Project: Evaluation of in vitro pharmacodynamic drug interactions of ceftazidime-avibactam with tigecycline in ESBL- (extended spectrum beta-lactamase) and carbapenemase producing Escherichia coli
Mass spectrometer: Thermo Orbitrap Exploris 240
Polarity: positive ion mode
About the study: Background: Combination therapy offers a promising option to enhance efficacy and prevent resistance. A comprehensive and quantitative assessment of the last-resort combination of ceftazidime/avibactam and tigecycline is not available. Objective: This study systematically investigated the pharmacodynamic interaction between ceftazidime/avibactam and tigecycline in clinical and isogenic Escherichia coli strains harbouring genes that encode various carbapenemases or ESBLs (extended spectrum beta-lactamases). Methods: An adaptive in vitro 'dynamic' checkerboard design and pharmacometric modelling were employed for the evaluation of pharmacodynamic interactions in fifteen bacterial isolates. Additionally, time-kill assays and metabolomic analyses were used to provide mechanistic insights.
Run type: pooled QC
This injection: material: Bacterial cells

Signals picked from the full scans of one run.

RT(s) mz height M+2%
366 611.2886 7.4e5 -
366 445.2652 6.1e5 -
366 228.4158 5.6e5 -
366 633.2704 5.4e5 -
367 591.3164 5.5e6 -
367 330.2021 4.0e6 -
367 61.0105 2.4e6 -
367 138.0484 1.6e6 -
367 400.1863 1.2e6 -
367 505.2763 1.0e6 -
367 613.2983 9.6e5 -
367 151.0552 9.0e5 -
367 673.2982 6.3e5 -
367 224.1391 5.6e5 -
367 501.3111 5.4e5 -
368 102.0548 3.3e6 -
368 151.0575 2.4e6 -
368 287.1731 2.3e6 -
368 90.0548 2.0e6 -
368 211.1440 2.0e6 -
368 183.1491 1.6e6 -
368 667.3769 1.2e6 -
368 251.1137 1.2e6 -
368 132.1038 8.8e5 -
368 87.0262 8.6e5 -
368 609.2998 8.2e5 -
368 615.3704 7.8e5 -
369 593.3260 2.3e6 -
369 645.3809 1.7e6 -
369 150.0623 1.4e6 -
369 663.3704 8.8e5 -
369 245.1494 8.5e5 -
369 150.0832 8.3e5 -
369 197.1283 7.2e5 -
369 302.2071 6.7e5 -
369 218.1207 6.1e5 -
369 628.3655 5.9e5 -
369 71.5445 5.5e5 -
369 74.0599 5.4e5 -
370 308.1578 4.5e6 -
370 470.2969 2.8e6 -
370 500.3076 1.6e6 -
370 352.1866 1.2e6 -
370 481.2054 6.9e5 -
370 728.4174 5.4e5 -
371 400.2188 2.5e6 -
371 491.2500 2.4e6 -
371 511.3233 1.1e6 -
371 185.1283 8.1e5 -
371 601.3545 5.5e5 -
372 443.2496 5.0e6 -
372 527.2818 1.2e6 -
372 556.3335 1.2e6 -
372 313.1214 9.9e5 -
372 465.2315 7.2e5 -
372 308.1237 6.4e5 -
372 659.3967 5.5e5 -
373 574.3438 2.9e6 -
373 157.1334 2.4e6 -
373 457.2654 1.9e6 -
373 419.1446 1.9e6 -
373 60.0554 1.0e6 -
373 483.2920 5.6e5 -
374 369.2494 9.0e5 -
374 204.1360 7.1e5 -
374 396.2104 5.7e5 -
374 457.2766 5.3e5 -
375 588.3595 9.8e5 -
375 733.4331 8.0e5 -
375 203.1328 6.7e5 -
376 90.0548 1.8e6 -
376 599.3755 1.0e6 -
376 433.2764 6.6e5 -
376 74.0598 6.4e5 -
376 412.1838 6.3e5 -
377 227.1519 6.3e5 -
378 209.1283 2.1e6 -
378 555.2443 1.1e6 -
378 508.2873 1.0e6 -
378 473.2825 8.4e5 -
378 436.2163 6.5e5 -
378 674.3862 6.0e5 -
379 414.2345 3.7e6 -
379 60.0555 3.1e6 -
379 215.1432 2.1e6 -
379 419.2610 1.9e6 -
379 456.2086 9.2e5 -
379 487.1949 9.0e5 -
379 471.2208 8.6e5 -
379 452.1904 6.4e5 -
379 399.2236 6.1e5 -
380 449.2391 5.9e6 4
380 585.3599 2.6e6 -
380 200.1029 2.0e6 -
380 215.1327 1.5e6 -
380 359.1446 1.5e6 -
380 216.1359 1.2e6 -
380 215.1319 1.1e6 -
380 429.2705 1.0e6 -
380 431.2497 7.8e5 -
380 217.1427 7.4e5 -
381 120.0806 5.0e6 -
381 226.1298 3.7e6 -
381 441.2341 2.7e6 -
381 172.0967 2.6e6 -
381 191.1178 1.0e6 -
381 683.3714 9.1e5 -
381 360.2283 6.3e5 -
381 238.1202 5.4e5 -
381 554.3177 5.3e5 -
382 145.1083 4.6e6 -
382 130.0497 2.7e6 -
382 243.1337 2.6e6 -
382 638.3387 1.3e6 -
382 157.0970 8.2e5 -
382 462.2342 7.8e5 -
382 757.3736 6.2e5 -
382 645.4174 5.7e5 -
383 398.1685 6.1e6 8
383 382.1946 5.8e6 -
383 719.4176 4.4e6 10
383 320.1714 4.2e6 -
383 491.2499 3.5e6 -
383 582.3240 2.4e6 7
383 741.3994 1.4e6 -
383 444.2449 1.1e6 -
383 361.2097 1.0e6 -
383 472.2759 9.2e5 -
383 575.3476 9.0e5 -
383 415.2656 5.9e5 -
384 380.1927 2.3e6 -
384 233.1415 1.6e6 -
384 212.0375 9.7e5 -
384 215.1329 6.5e5 -
384 675.3912 5.6e5 -
385 592.3545 9.3e5 -
386 187.1440 4.2e6 -
386 281.1493 3.1e6 -
386 126.0773 1.4e6 -
386 74.0586 7.5e5 -
386 97.0759 7.2e5 -
387 255.1313 3.1e6 -
387 74.0599 2.0e6 -
387 234.1465 1.6e6 -
387 271.1053 1.2e6 -
387 397.2555 7.5e5 -
388 233.1571 1.5e6 -
388 499.2759 1.1e6 -
388 366.2022 9.0e5 -
388 215.1467 5.6e5 -
389 488.2531 7.1e5 -
389 414.1666 6.0e5 -
389 430.1406 5.4e5 -
390 530.3177 6.8e5 -
390 456.2449 1.2e6 -
390 415.2549 7.3e5 -
391 461.2604 5.3e5 -
392 521.2714 1.9e6 -
392 346.1971 1.3e6 -
392 313.1215 1.0e6 -
392 462.2322 9.7e5 -
392 419.2499 8.8e5 -
392 387.2600 8.5e5 -
392 478.2059 5.8e5 -
393 376.1862 2.4e6 -
393 416.1790 1.3e6 -
393 148.0967 1.2e6 -
393 432.1529 1.1e6 -
393 556.3334 7.5e5 -
393 301.1754 6.0e5 -
394 199.1076 9.8e5 -
394 369.1532 8.1e5 -
394 598.3184 7.0e5 -
394 463.2660 5.4e5 -
395 331.1973 3.8e6 -
395 412.1824 1.8e6 -
395 455.2498 1.2e6 -
395 353.1793 1.0e6 -
395 175.1076 5.7e5 -
396 245.1606 1.6e6 -
396 529.2614 1.2e6 -
396 214.1549 8.1e5 -
397 529.2973 3.0e6 -
397 448.2762 1.6e6 -
397 518.3180 1.1e6 -
397 241.1546 7.4e5 -
397 646.3761 5.3e5 -
398 421.2654 2.4e6 -
398 83.0490 1.2e6 -
398 288.1915 9.2e5 -
398 403.2550 7.6e5 -
399 119.0831 1.5e6 -
399 435.2810 8.5e5 -
399 516.3024 7.9e5 -
399 82.0650 6.1e5 -
399 291.0847 6.1e5 -
399 477.2916 6.0e5 -
400 326.1683 2.6e6 -
400 76.0941 2.5e6 -
400 342.1423 2.4e6 -
400 661.3757 1.2e6 -
400 308.1578 1.2e6 -
400 338.1684 1.2e6 -
400 173.1283 7.6e5 -
400 476.2238 7.2e5 -
400 554.3375 5.8e5 -
400 433.2654 5.3e5 -
401 117.0738 4.6e6 -
401 401.1552 1.6e6 -
401 359.1446 1.4e6 -
401 245.1494 1.1e6 -
401 380.1788 1.0e6 -
401 313.1326 1.0e6 -
401 354.1424 8.3e5 -
401 324.1318 8.3e5 -
401 445.2654 6.6e5 -
401 643.3647 6.6e5 -
401 396.1528 6.3e5 -
401 518.2337 6.2e5 -
401 318.1480 5.6e5 -
402 156.0766 1.3e6 -
402 475.2219 1.1e6 -
402 245.1243 6.7e5 -
402 405.2245 5.4e5 -
402 318.2021 5.0e6 -
402 300.2028 4.1e6 -
402 123.1029 4.1e6 -
402 553.3339 2.2e6 -
402 429.2706 1.8e6 -
402 71.0683 1.4e6 -
402 383.2400 1.2e6 -
402 340.1842 5.8e5 -
402 399.1872 5.3e5 -
403 178.0861 1.2e6 -
403 116.0528 9.9e5 -
403 600.3343 9.7e5 -
403 683.3715 8.1e5 -
404 344.1450 4.2e6 -
404 366.1269 1.1e6 -
404 312.1664 1.0e6 -
404 382.1009 5.9e5 -
405 484.2873 2.9e6 -
405 459.2083 2.6e6 -
405 305.1129 1.3e6 -
405 483.1690 7.6e5 -
406 198.1236 4.9e6 -
406 181.0971 1.2e6 -
408 260.1603 4.5e6 -
408 171.1127 1.3e6 -
409 292.1653 4.9e6 -
409 519.2532 2.9e6 -
409 376.1900 1.9e6 -
409 282.1422 1.5e6 -
409 375.2235 1.5e6 -
409 535.2272 1.3e6 -
409 516.2180 9.1e5 -
409 399.1087 8.5e5 -
409 514.1715 7.5e5 -
409 287.0534 5.4e5 -
410 461.2602 5.0e6 -
410 228.1453 4.8e6 -
410 116.0530 4.3e6 -
410 330.2021 3.7e6 -
410 200.1141 3.1e6 -
410 275.2075 1.6e6 -
410 116.0638 1.6e6 -
410 296.1579 9.5e5 -
410 142.0861 7.0e5 -
410 483.2420 6.7e5 -
411 116.0659 3.1e6 -
411 116.0782 1.6e6 -
411 199.1440 1.3e6 -
411 211.1051 1.2e6 -
411 228.4168 1.2e6 -
411 223.1075 1.2e6 -
411 381.1531 1.1e6 -
411 633.3809 6.8e5 -
411 570.3242 6.7e5 -
411 131.0814 6.7e5 -
411 425.1795 6.2e5 -
411 312.1318 5.4e5 -
412 117.0674 4.9e6 -
412 286.2122 3.6e6 -
412 365.1791 2.8e6 -
412 555.3128 1.2e6 -
412 651.3702 6.6e5 -
412 574.3442 6.0e5 -
412 339.1658 5.3e5 -
413 412.1897 9.5e5 -
413 640.3543 6.1e6 -
413 318.1445 6.1e6 -
413 398.1684 4.3e6 -
413 702.4021 4.0e6 -
413 74.0784 1.2e6 -
413 623.3391 8.4e5 -
413 68.0493 7.8e5 -
413 638.3400 7.7e5 -
413 417.2343 7.7e5 -
413 303.1311 6.0e5 -
414 741.3993 4.5e6 -
414 213.1596 3.9e6 -
414 572.3284 3.2e6 -
414 475.2758 2.9e6 -
414 185.1647 1.9e6 -
414 361.2096 1.1e6 -
414 517.2978 1.1e6 -
414 746.4284 1.0e6 -
414 677.3499 1.0e6 -
414 783.4120 1.0e6 -
414 247.1287 9.4e5 -
414 182.0810 8.3e5 -
414 148.0604 7.2e5 -
414 70.0569 7.2e5 -
414 724.3846 6.6e5 -
415 116.0535 4.4e6 -
415 458.1919 2.8e6 -
415 143.1177 2.3e6 -
415 116.0890 2.0e6 -
415 116.0648 1.8e6 -
415 739.3839 1.3e6 -
415 228.4186 9.2e5 -
415 400.2553 8.1e5 -
415 71.0620 7.5e5 -
415 592.3544 7.0e5 -
415 493.2653 5.6e5 -
416 717.4019 5.9e6 -
416 700.3865 1.1e6 -
416 399.2347 9.1e5 -
416 312.1663 7.9e5 -
417 715.3861 5.2e6 -
417 380.1790 4.4e6 -
417 515.2816 8.3e5 -
417 412.2187 6.2e5 -
418 346.1970 2.8e6 -
418 570.3124 1.6e6 -
418 396.1530 1.5e6 -
418 271.1287 1.4e6 -
418 744.4126 1.1e6 -
418 737.3681 9.1e5 -
418 636.3266 8.2e5 -
418 359.1941 5.7e5 -
419 503.2708 6.2e5 -
420 116.0874 2.4e6 -
420 366.1768 2.0e6 -
420 240.1341 1.9e6 -
420 513.2374 7.9e5 -
421 275.1236 1.8e6 -
421 195.0875 1.7e6 -
421 442.1969 1.6e6 -
421 451.2184 1.4e6 -
422 71.0684 3.0e6 -
422 440.2136 5.6e5 -
422 163.1094 5.5e5 -
423 495.2444 2.3e6 -
423 400.2188 1.5e6 100
423 177.1021 6.7e5 -
424 187.1076 2.7e6 -
424 409.2055 1.6e6 -
424 507.2444 1.4e6 -
424 491.2528 1.0e6 -
424 347.1712 5.7e5 -
424 604.2968 5.3e5 -
425 281.1605 2.7e6 -
425 599.3391 1.4e6 -
425 267.1338 1.3e6 -
425 217.1182 1.3e6 -
425 509.2603 1.2e6 -
425 431.2496 7.6e5 -
425 378.1691 4.0e6 4
425 90.0548 1.5e6 -
425 246.1446 1.5e6 -
425 229.1428 5.4e5 -
425 317.1816 5.4e5 -
426 116.0533 8.8e5 -
426 374.1918 6.1e5 -
426 310.1758 5.3e5 -
427 566.2926 9.1e5 -
427 383.2004 7.2e5 -
428 302.1820 1.0e6 -
428 470.2606 9.0e5 -
428 417.1799 8.7e5 -
428 173.0919 8.5e5 -
428 571.3440 5.4e5 -
428 339.1661 5.3e5 -
429 104.0527 2.0e6 -
429 496.2873 1.9e6 8
429 90.0548 1.6e6 -
430 399.2348 5.9e6 4
430 358.1606 1.8e6 -
430 371.2286 1.3e6 -
430 357.2130 1.3e6 -
430 489.2548 9.7e5 -
430 477.2371 9.5e5 -
430 483.2920 5.3e5 -
431 313.1214 1.4e6 -
431 463.2159 1.3e6 -
431 356.1449 9.4e5 -
432 513.2815 3.3e6 9
432 143.1177 2.7e6 -
432 279.1215 1.5e6 -
